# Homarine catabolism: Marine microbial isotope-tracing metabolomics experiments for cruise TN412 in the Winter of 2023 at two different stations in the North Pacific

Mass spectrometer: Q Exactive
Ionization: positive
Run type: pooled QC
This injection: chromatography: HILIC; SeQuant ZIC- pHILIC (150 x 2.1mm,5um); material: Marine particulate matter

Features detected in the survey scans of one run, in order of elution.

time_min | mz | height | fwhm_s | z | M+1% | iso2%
9.23 | 233.115 | 8.3e4 | 7 | - | - | -
9.23 | 231.135 | 8.2e4 | 10 | - | - | -
9.23 | 235.130 | 8.1e4 | 6 | - | - | -
9.23 | 166.109 | 7.8e4 | 7 | - | - | -
9.23 | 222.135 | 7.6e4 | 13 | - | - | -
9.23 | 85.040 | 7.3e4 | 11 | - | - | -
9.23 | 100.087 | 7.2e4 | 6 | - | - | -
9.23 | 185.103 | 7.0e4 | 4 | - | - | -
9.23 | 180.113 | 7.0e4 | 7 | - | - | -
9.23 | 177.077 | 6.8e4 | 6 | - | - | -
9.23 | 196.108 | 6.8e4 | 11 | - | - | -
9.23 | 229.120 | 6.7e4 | 6 | - | - | -
9.23 | 246.135 | 6.6e4 | 15 | - | - | -
9.23 | 219.099 | 6.5e4 | 7 | - | - | -
9.23 | 243.135 | 6.2e4 | 11 | - | - | -
9.23 | 224.114 | 6.1e4 | 6 | - | - | -
9.23 | 210.135 | 6.1e4 | 5 | - | - | -
9.23 | 72.045 | 5.9e4 | 17 | - | - | -
9.23 | 215.103 | 5.9e4 | 4 | - | - | -
9.23 | 219.135 | 5.8e4 | 7 | - | - | -
9.23 | 201.114 | 5.8e4 | 8 | - | - | -
9.23 | 273.146 | 5.7e4 | 8 | - | - | -
9.23 | 250.130 | 5.6e4 | 9 | - | - | -
9.23 | 156.113 | 5.5e4 | 6 | - | - | -
9.23 | 138.078 | 5.3e4 | 15 | - | - | -
9.23 | 225.135 | 5.0e4 | 14 | - | - | -
9.23 | 127.098 | 5.0e4 | 11 | - | - | -
9.23 | 84.045 | 4.9e4 | 7 | - | - | -
9.24 | 166.086 | 1.5e5 | 12 | - | - | -
9.26 | 124.898 | 3.7e5 | 31 | - | - | -
9.26 | 93.022 | 9.4e4 | 338 | - | - | -
9.26 | 272.134 | 6.4e4 | 10 | - | - | -
9.26 | 228.804 | 5.2e4 | 23 | - | - | -
9.29 | 130.086 | 1.1e5 | 15 | - | - | -
9.30 | 126.896 | 3.9e5 | 30 | - | - | -
9.32 | 98.985 | 5.6e4 | 16 | - | - | -
9.35 | 176.093 | 9.0e4 | 6 | - | - | -
9.35 | 155.011 | 5.8e4 | 9 | - | - | -
9.38 | 227.981 | 2.7e5 | 22 | - | - | -
9.38 | 226.119 | 5.5e4 | 17 | - | - | -
9.38 | 202.967 | 4.8e4 | 19 | - | - | -
9.39 | 134.081 | 8.3e4 | 17 | - | - | -
9.39 | 180.160 | 5.1e4 | 28 | - | - | -
9.39 | 209.142 | 4.8e4 | 8 | - | - | -
9.41 | 112.051 | 5.6e4 | 8 | - | - | -
9.41 | 95.050 | 4.9e4 | 16 | - | - | -
9.43 | 184.956 | 1.2e5 | 23 | - | - | -
9.43 | 210.145 | 1.0e5 | 12 | - | - | -
9.43 | 174.113 | 8.2e4 | 16 | - | - | -
9.43 | 224.095 | 6.9e4 | 20 | - | - | -
9.44 | 225.983 | 2.5e5 | 22 | 1 | 15 | -
9.44 | 200.981 | 1.3e5 | 14 | - | - | -
9.44 | 198.124 | 1.2e5 | 15 | - | - | -
9.44 | 283.907 | 5.7e4 | 18 | - | - | -
9.46 | 154.098 | 1.8e5 | 7 | - | - | -
9.46 | 179.093 | 1.6e5 | 7 | - | - | -
9.46 | 123.067 | 1.5e5 | 18 | - | - | -
9.46 | 186.954 | 1.3e5 | 24 | - | - | -
9.46 | 163.098 | 1.3e5 | 7 | - | - | -
9.46 | 81.045 | 1.0e5 | 4 | - | - | -
9.46 | 175.098 | 8.6e4 | 19 | - | - | -
9.46 | 126.103 | 6.5e4 | 7 | - | - | -
9.46 | 127.050 | 6.3e4 | 12 | - | - | -
9.46 | 94.546 | 6.2e4 | 7 | - | - | -
9.46 | 288.203 | 5.4e4 | 29 | - | - | -
9.46 | 209.103 | 5.0e4 | 6 | - | - | -
9.46 | 168.113 | 5.0e4 | 7 | - | - | -
9.47 | 137.082 | 3.7e5 | 7 | - | - | -
9.47 | 136.087 | 2.2e5 | 18 | - | - | -
9.47 | 149.082 | 1.6e5 | 20 | - | - | -
9.47 | 114.067 | 1.5e5 | 13 | - | - | -
9.47 | 141.077 | 1.1e5 | 8 | - | - | -
9.47 | 202.109 | 8.6e4 | 19 | - | - | -
9.47 | 165.924 | 4.8e4 | 27 | - | - | -
9.50 | 96.089 | 2.3e5 | 31 | - | - | -
9.50 | 146.081 | 1.6e5 | 14 | - | - | -
9.50 | 112.062 | 1.5e5 | 9 | - | - | -
9.50 | 167.922 | 5.5e4 | 24 | - | - | -
9.52 | 96.056 | 8.2e4 | 17 | - | - | -
9.52 | 94.546 | 6.9e4 | 12 | - | - | -
9.52 | 112.051 | 6.3e4 | 8 | - | - | -
9.52 | 96.045 | 6.0e4 | 24 | - | - | -
9.54 | 178.108 | 1.8e5 | 13 | - | - | -
9.54 | 105.045 | 4.8e4 | 25 | - | - | -
9.55 | 100.076 | 1.7e5 | 129 | - | - | -
9.57 | 102.067 | 3.3e5 | 4 | - | - | -
9.57 | 117.066 | 3.1e5 | 5 | - | - | -
9.57 | 89.072 | 1.9e5 | 4 | - | - | -
9.57 | 170.093 | 1.4e5 | 11 | - | - | -
9.57 | 156.077 | 1.3e5 | 11 | - | - | -
9.57 | 139.098 | 1.2e5 | 10 | - | - | -
9.57 | 116.082 | 1.2e5 | 5 | - | - | -
9.57 | 131.082 | 1.2e5 | 14 | - | - | -
9.57 | 148.087 | 1.0e5 | 19 | - | - | -
9.57 | 69.045 | 7.8e4 | 13 | - | - | -
9.57 | 97.040 | 7.4e4 | 24 | - | - | -
9.57 | 205.109 | 6.6e4 | 22 | - | - | -
9.57 | 71.061 | 5.7e4 | 8 | - | - | -
9.57 | 124.051 | 5.0e4 | 16 | - | - | -
9.58 | 64.017 | 1.6e5 | 111 | - | - | -
